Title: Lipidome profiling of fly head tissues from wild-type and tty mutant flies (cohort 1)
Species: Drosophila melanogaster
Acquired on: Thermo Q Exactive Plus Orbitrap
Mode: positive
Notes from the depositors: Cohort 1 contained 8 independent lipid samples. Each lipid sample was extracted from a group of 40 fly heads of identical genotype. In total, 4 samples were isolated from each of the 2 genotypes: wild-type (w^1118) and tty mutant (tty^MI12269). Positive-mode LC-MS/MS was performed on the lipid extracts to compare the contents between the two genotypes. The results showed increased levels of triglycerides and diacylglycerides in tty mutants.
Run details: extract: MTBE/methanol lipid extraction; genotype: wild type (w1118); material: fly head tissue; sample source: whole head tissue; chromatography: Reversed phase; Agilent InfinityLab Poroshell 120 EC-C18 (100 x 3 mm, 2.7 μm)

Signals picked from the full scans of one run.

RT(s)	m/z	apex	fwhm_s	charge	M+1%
937	874.786	2.2e6	8	1	64
937	860.770	1.5e6	8	1	61
937	793.700	1.2e6	6	-	-
937	463.346	8.4e5	181	-	-
938	802.692	7.2e5	8	1	53
939	778.692	1.2e7	11	-	-
939	780.697	1.7e6	6	1	23
940	816.707	8.6e6	9	1	56
941	740.677	2.8e8	10	1	50
941	496.444	1.8e6	11	1	24
941	745.632	1.8e6	10	1	59
941	813.765	6.9e5	10	-	-
942	824.770	2.7e7	11	1	57
942	810.754	1.8e7	11	1	52
942	495.441	5.0e6	12	-	-
944	827.780	1.1e6	11	-	-
944	821.742	7.3e5	3	-	-
945	766.692	2.7e8	12	1	53
945	850.786	2.2e7	12	1	59
945	836.770	1.4e7	12	1	62
945	565.911	7.7e5	76	-	-
945	769.700	7.4e6	10	1	13
945	804.707	3.4e6	17	1	53
945	842.723	1.4e6	12	1	60
946	771.647	1.7e6	12	-	-
946	522.460	8.7e5	13	1	23
947	772.650	8.4e5	14	1	32
948	521.457	2.3e6	13	-	-
950	792.707	1.8e8	12	1	55
950	876.801	1.2e7	11	1	62
950	862.786	7.9e6	12	1	62
950	795.716	5.1e6	9	-	-
950	547.472	9.2e5	10	-	-
951	754.692	1.5e7	11	1	52
951	888.801	2.7e6	10	1	75
951	798.666	7.3e5	11	-	-
951	902.817	4.0e6	10	1	58
952	818.723	8.1e7	10	1	58
952	780.708	3.0e7	9	1	52
952	821.732	2.3e6	8	-	-
